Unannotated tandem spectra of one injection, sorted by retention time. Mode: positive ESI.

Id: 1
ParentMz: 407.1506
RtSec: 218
msms:
- m_z: 103.0524
  relInt: 6
- m_z: 131.0473
  relInt: 5
- m_z: 136.0132
  relInt: 9
- m_z: 154.0246
  relInt: 10
- m_z: 164.0083
  relInt: 5
- m_z: 182.0189
  relInt: 26
- m_z: 197.0419
  relInt: 100
- m_z: 198.0448
  relInt: 8
- m_z: 200.0281
  relInt: 12
- m_z: 301.1039
  relInt: 77
- m_z: 302.1081
  relInt: 7

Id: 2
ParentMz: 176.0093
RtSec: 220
msms:
- m_z: 76.9953
  relInt: 5
- m_z: 77.9883
  relInt: 11
- m_z: 80.0118
  relInt: 6
- m_z: 86.0018
  relInt: 22
- m_z: 87.0008
  relInt: 7
- m_z: 87.9304
  relInt: 5
- m_z: 87.9953
  relInt: 5
- m_z: 95.0072
  relInt: 100
- m_z: 95.9964
  relInt: 4
- m_z: 96.9941
  relInt: 6
- m_z: 100.0034
  relInt: 4
- m_z: 100.9836
  relInt: 7
- m_z: 104.0129
  relInt: 63
- m_z: 107.9926
  relInt: 5
- m_z: 108.9957
  relInt: 8
- m_z: 116.0054
  relInt: 39
- m_z: 118.9415
  relInt: 7
- m_z: 125.0114
  relInt: 3
- m_z: 137.0011
  relInt: 5
- m_z: 146.0072
  relInt: 18

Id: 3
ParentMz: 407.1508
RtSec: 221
msms:
- m_z: 107.0462
  relInt: 4
- m_z: 131.0498
  relInt: 5
- m_z: 136.0159
  relInt: 8
- m_z: 154.0246
  relInt: 14
- m_z: 164.0062
  relInt: 7
- m_z: 182.0191
  relInt: 26
- m_z: 183.0264
  relInt: 3
- m_z: 197.0426
  relInt: 100
- m_z: 198.0447
  relInt: 3
- m_z: 200.0313
  relInt: 10
- m_z: 301.1058
  relInt: 52
- m_z: 302.1083
  relInt: 7

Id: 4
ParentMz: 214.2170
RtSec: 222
msms:
- m_z: 70.0893
  relInt: 6
- m_z: 76.9961
  relInt: 5
- m_z: 86.0033
  relInt: 37
- m_z: 95.0081
  relInt: 100
- m_z: 95.1211
  relInt: 6
- m_z: 97.9941
  relInt: 4
- m_z: 104.0134
  relInt: 79
- m_z: 105.0116
  relInt: 8
- m_z: 107.0008
  relInt: 18
- m_z: 107.9902
  relInt: 6
- m_z: 116.0033
  relInt: 27
- m_z: 116.9954
  relInt: 6
- m_z: 117.9953
  relInt: 14
- m_z: 125.0092
  relInt: 30
- m_z: 136.9991
  relInt: 6
- m_z: 145.9716
  relInt: 7
- m_z: 146.0073
  relInt: 57

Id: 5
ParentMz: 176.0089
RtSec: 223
msms:
- m_z: 77.0012
  relInt: 7
- m_z: 78.0159
  relInt: 5
- m_z: 86.0018
  relInt: 21
- m_z: 86.9904
  relInt: 11
- m_z: 95.0084
  relInt: 100
- m_z: 95.9967
  relInt: 17
- m_z: 104.0128
  relInt: 49
- m_z: 105.0108
  relInt: 5
- m_z: 106.9990
  relInt: 9
- m_z: 116.0044
  relInt: 24
- m_z: 116.1541
  relInt: 4
- m_z: 125.0081
  relInt: 13
- m_z: 146.0042
  relInt: 17
- m_z: 176.0072
  relInt: 4

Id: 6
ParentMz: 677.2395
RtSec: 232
msms:
- m_z: 165.0177
  relInt: 4
- m_z: 167.0321
  relInt: 13
- m_z: 168.0387
  relInt: 4
- m_z: 179.0318
  relInt: 100
- m_z: 180.0339
  relInt: 19
- m_z: 197.0427
  relInt: 8
- m_z: 219.0861
  relInt: 3
- m_z: 255.0992
  relInt: 5
- m_z: 271.0942
  relInt: 18
- m_z: 273.0741
  relInt: 8
- m_z: 283.0942
  relInt: 52
- m_z: 284.0964
  relInt: 7
- m_z: 301.1042
  relInt: 7
- m_z: 377.1353
  relInt: 35
- m_z: 378.1406
  relInt: 8
- m_z: 431.1416
  relInt: 3

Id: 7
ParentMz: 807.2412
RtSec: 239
msms:
- m_z: 107.0525
  relInt: 19
- m_z: 119.0869
  relInt: 12
- m_z: 135.1185
  relInt: 13
- m_z: 149.1330
  relInt: 10
- m_z: 158.0669
  relInt: 9
- m_z: 179.0332
  relInt: 11
- m_z: 197.0476
  relInt: 9
- m_z: 197.1308
  relInt: 8
- m_z: 211.0620
  relInt: 13
- m_z: 226.1456
  relInt: 10
- m_z: 229.0823
  relInt: 16
- m_z: 277.1507
  relInt: 7
- m_z: 293.0764
  relInt: 100
- m_z: 294.0976
  relInt: 14
- m_z: 325.1257
  relInt: 9
- m_z: 367.1966
  relInt: 13
- m_z: 393.2195
  relInt: 9
- m_z: 397.1137
  relInt: 12
- m_z: 414.2196
  relInt: 11
- m_z: 415.1163
  relInt: 84
- m_z: 415.2840
  relInt: 9
- m_z: 417.1172
  relInt: 9
- m_z: 433.6839
  relInt: 10
- m_z: 508.3411
  relInt: 12
- m_z: 552.4160
  relInt: 9
- m_z: 583.3683
  relInt: 9
- m_z: 608.2361
  relInt: 8
- m_z: 666.3664
  relInt: 12

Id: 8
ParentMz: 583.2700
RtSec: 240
msms:
- m_z: 91.0529
  relInt: 7
- m_z: 107.0509
  relInt: 5
- m_z: 119.0465
  relInt: 3
- m_z: 163.0374
  relInt: 27
- m_z: 173.0602
  relInt: 4
- m_z: 187.0371
  relInt: 6
- m_z: 215.0683
  relInt: 20
- m_z: 216.0748
  relInt: 3
- m_z: 241.0477
  relInt: 21
- m_z: 242.0556
  relInt: 3
- m_z: 243.0620
  relInt: 13
- m_z: 255.0654
  relInt: 3
- m_z: 266.0555
  relInt: 4
- m_z: 267.0632
  relInt: 8
- m_z: 269.0768
  relInt: 13
- m_z: 353.1736
  relInt: 4
- m_z: 427.1900
  relInt: 21
- m_z: 428.1917
  relInt: 6
- m_z: 429.2048
  relInt: 10
- m_z: 430.2049
  relInt: 4
- m_z: 445.1990
  relInt: 100
- m_z: 446.2024
  relInt: 26
- m_z: 447.2149
  relInt: 67
- m_z: 448.2190
  relInt: 15
- m_z: 463.2104
  relInt: 42
- m_z: 464.2103
  relInt: 10
- m_z: 473.2320
  relInt: 15
- m_z: 474.2391
  relInt: 3

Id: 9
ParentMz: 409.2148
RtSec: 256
msms:
- m_z: 81.0648
  relInt: 37
- m_z: 93.0680
  relInt: 28
- m_z: 95.0852
  relInt: 67
- m_z: 105.0697
  relInt: 35
- m_z: 107.0837
  relInt: 35
- m_z: 109.0644
  relInt: 22
- m_z: 109.1013
  relInt: 42
- m_z: 119.0838
  relInt: 47
- m_z: 121.0995
  relInt: 36
- m_z: 123.0801
  relInt: 29
- m_z: 123.1165
  relInt: 34
- m_z: 131.0897
  relInt: 37
- m_z: 133.1028
  relInt: 29
- m_z: 135.1160
  relInt: 57
- m_z: 137.1325
  relInt: 23
- m_z: 141.0524
  relInt: 25
- m_z: 145.1001
  relInt: 50
- m_z: 147.1172
  relInt: 27
- m_z: 149.1292
  relInt: 22
- m_z: 159.1163
  relInt: 86
- m_z: 173.1305
  relInt: 23
- m_z: 175.1463
  relInt: 75
- m_z: 177.0300
  relInt: 29
- m_z: 189.1612
  relInt: 31
- m_z: 191.1806
  relInt: 78
- m_z: 215.1763
  relInt: 58
- m_z: 233.1899
  relInt: 100
- m_z: 377.1847
  relInt: 38

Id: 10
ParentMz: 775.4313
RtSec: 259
msms:
- m_z: 105.0356
  relInt: 5
- m_z: 107.0835
  relInt: 5
- m_z: 153.0540
  relInt: 8
- m_z: 241.0819
  relInt: 6
- m_z: 263.0781
  relInt: 5
- m_z: 271.0604
  relInt: 5
- m_z: 271.1116
  relInt: 6
- m_z: 296.1570
  relInt: 6
- m_z: 308.0644
  relInt: 6
- m_z: 309.1560
  relInt: 5
- m_z: 343.1960
  relInt: 5
- m_z: 355.2622
  relInt: 5
- m_z: 361.1042
  relInt: 6
- m_z: 363.2172
  relInt: 5
- m_z: 367.2211
  relInt: 100
- m_z: 368.2324
  relInt: 15
- m_z: 381.1971
  relInt: 5
- m_z: 381.2271
  relInt: 6
- m_z: 395.2619
  relInt: 5
- m_z: 397.2952
  relInt: 7
- m_z: 398.1169
  relInt: 6
- m_z: 415.2138
  relInt: 5
- m_z: 425.2657
  relInt: 4
- m_z: 429.1660
  relInt: 5
- m_z: 433.2413
  relInt: 5
- m_z: 463.2993
  relInt: 6
- m_z: 479.0583
  relInt: 5
- m_z: 496.8253
  relInt: 6

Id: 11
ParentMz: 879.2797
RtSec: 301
msms:
- m_z: 116.0527
  relInt: 19
- m_z: 172.1143
  relInt: 39
- m_z: 286.0345
  relInt: 7
- m_z: 471.1052
  relInt: 100
- m_z: 472.1071
  relInt: 16
- m_z: 473.1028
  relInt: 28

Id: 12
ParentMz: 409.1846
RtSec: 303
msms:
- m_z: 89.0460
  relInt: 6
- m_z: 116.0516
  relInt: 78
- m_z: 172.1151
  relInt: 100
- m_z: 173.1188
  relInt: 4
- m_z: 174.1119
  relInt: 3
- m_z: 204.0879
  relInt: 70
- m_z: 205.0884
  relInt: 6
- m_z: 218.1159
  relInt: 6
- m_z: 280.0305
  relInt: 4
- m_z: 342.2442
  relInt: 6
- m_z: 373.7946
  relInt: 6

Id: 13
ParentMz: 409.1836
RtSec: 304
msms:
- m_z: 87.0258
  relInt: 6
- m_z: 116.0523
  relInt: 49
- m_z: 118.0735
  relInt: 6
- m_z: 121.0595
  relInt: 4
- m_z: 128.1436
  relInt: 9
- m_z: 162.0615
  relInt: 3
- m_z: 172.1148
  relInt: 100
- m_z: 173.1087
  relInt: 9
- m_z: 200.0269
  relInt: 5
- m_z: 204.0860
  relInt: 39
- m_z: 218.1182
  relInt: 4
- m_z: 375.1332
  relInt: 4
- m_z: 393.2381
  relInt: 3

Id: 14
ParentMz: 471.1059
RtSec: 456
msms:
- m_z: 116.0514
  relInt: 40
- m_z: 117.0547
  relInt: 5
- m_z: 126.9227
  relInt: 6
- m_z: 128.1425
  relInt: 16
- m_z: 141.0208
  relInt: 6
- m_z: 172.1129
  relInt: 70
- m_z: 173.1223
  relInt: 5
- m_z: 241.9650
  relInt: 6
- m_z: 253.9638
  relInt: 4
- m_z: 270.0197
  relInt: 7
- m_z: 277.1658
  relInt: 10
- m_z: 284.0141
  relInt: 10
- m_z: 286.0307
  relInt: 10
- m_z: 430.1288
  relInt: 3
- m_z: 449.5384
  relInt: 5
- m_z: 468.5035
  relInt: 6
- m_z: 471.1039
  relInt: 100

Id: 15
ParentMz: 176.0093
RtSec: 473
msms:
- m_z: 76.9976
  relInt: 6
- m_z: 86.0027
  relInt: 23
- m_z: 86.9938
  relInt: 11
- m_z: 95.0086
  relInt: 100
- m_z: 95.9996
  relInt: 8
- m_z: 104.0137
  relInt: 57
- m_z: 105.0107
  relInt: 3
- m_z: 106.9998
  relInt: 5
- m_z: 116.0044
  relInt: 29
- m_z: 125.0099
  relInt: 17
- m_z: 146.0057
  relInt: 10

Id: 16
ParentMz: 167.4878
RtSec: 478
msms:
- m_z: 83.9478
  relInt: 9
- m_z: 88.0097
  relInt: 9
- m_z: 88.9887
  relInt: 12
- m_z: 91.9829
  relInt: 7
- m_z: 99.9994
  relInt: 100
- m_z: 100.1219
  relInt: 10
- m_z: 100.9875
  relInt: 20
- m_z: 101.9964
  relInt: 75
- m_z: 102.9661
  relInt: 5
- m_z: 106.9132
  relInt: 9
- m_z: 108.0161
  relInt: 61
- m_z: 109.0142
  relInt: 23
- m_z: 109.9888
  relInt: 6
- m_z: 110.0080
  relInt: 9
- m_z: 111.0026
  relInt: 8
- m_z: 111.9924
  relInt: 7
- m_z: 117.0178
  relInt: 6
- m_z: 120.0221
  relInt: 6
- m_z: 121.9827
  relInt: 11
- m_z: 123.0040
  relInt: 5
- m_z: 138.0183
  relInt: 9
- m_z: 139.9959
  relInt: 6
- m_z: 151.9951
  relInt: 9
- m_z: 153.0012
  relInt: 6
- m_z: 156.0211
  relInt: 7
- m_z: 157.9684
  relInt: 9
- m_z: 158.9433
  relInt: 4
- m_z: 163.9575
  relInt: 3

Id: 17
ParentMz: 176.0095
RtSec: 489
msms:
- m_z: 70.9747
  relInt: 4
- m_z: 86.0037
  relInt: 41
- m_z: 86.1138
  relInt: 4
- m_z: 86.9938
  relInt: 5
- m_z: 95.0086
  relInt: 100
- m_z: 96.0025
  relInt: 24
- m_z: 104.0152
  relInt: 54
- m_z: 105.0186
  relInt: 4
- m_z: 116.0062
  relInt: 12
- m_z: 125.0073
  relInt: 5
- m_z: 146.0056
  relInt: 10

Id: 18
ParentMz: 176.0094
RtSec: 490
msms:
- m_z: 76.9958
  relInt: 3
- m_z: 86.0033
  relInt: 15
- m_z: 95.0088
  relInt: 100
- m_z: 96.0090
  relInt: 10
- m_z: 97.0039
  relInt: 5
- m_z: 104.0154
  relInt: 49
- m_z: 116.0038
  relInt: 14
- m_z: 121.0037
  relInt: 4
- m_z: 125.0107
  relInt: 4

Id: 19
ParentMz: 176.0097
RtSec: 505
msms:
- m_z: 69.9904
  relInt: 4
- m_z: 74.9748
  relInt: 4
- m_z: 76.9992
  relInt: 4
- m_z: 77.9836
  relInt: 5
- m_z: 78.9848
  relInt: 4
- m_z: 79.0214
  relInt: 4
- m_z: 86.0041
  relInt: 11
- m_z: 86.1080
  relInt: 3
- m_z: 86.9920
  relInt: 15
- m_z: 91.9760
  relInt: 4
- m_z: 95.0082
  relInt: 100
- m_z: 95.9984
  relInt: 10
- m_z: 96.9912
  relInt: 4
- m_z: 97.9954
  relInt: 4
- m_z: 104.0149
  relInt: 35
- m_z: 106.9993
  relInt: 3
- m_z: 116.0047
  relInt: 34
- m_z: 116.0299
  relInt: 4
- m_z: 117.0052
  relInt: 4
- m_z: 136.9546
  relInt: 3
- m_z: 146.0074
  relInt: 11

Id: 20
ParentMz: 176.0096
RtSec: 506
msms:
- m_z: 72.9893
  relInt: 4
- m_z: 77.0063
  relInt: 5
- m_z: 81.0000
  relInt: 3
- m_z: 86.0031
  relInt: 31
- m_z: 86.9935
  relInt: 3
- m_z: 95.0080
  relInt: 100
- m_z: 96.0014
  relInt: 11
- m_z: 97.0018
  relInt: 6
- m_z: 104.0132
  relInt: 70
- m_z: 108.9926
  relInt: 4
- m_z: 111.0181
  relInt: 5
- m_z: 115.9642
  relInt: 4
- m_z: 116.0046
  relInt: 16
- m_z: 120.9658
  relInt: 4
- m_z: 125.0111
  relInt: 11
- m_z: 129.0103
  relInt: 4
- m_z: 146.0047
  relInt: 12
- m_z: 156.9860
  relInt: 4

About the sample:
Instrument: Maxis II HD Bruker q-TOF
Preparation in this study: Pooled pure compounds per plate column, analysed by LC-ESI-MS/MS on a Maxis II HD Bruker q-TOF in positive mode with one LC method.
Material: 4-(2-hydroxy-3-methylbut-3-enoxy)-9-methoxyfuro[3,2-g]chromen-7-one
Run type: standard
Study: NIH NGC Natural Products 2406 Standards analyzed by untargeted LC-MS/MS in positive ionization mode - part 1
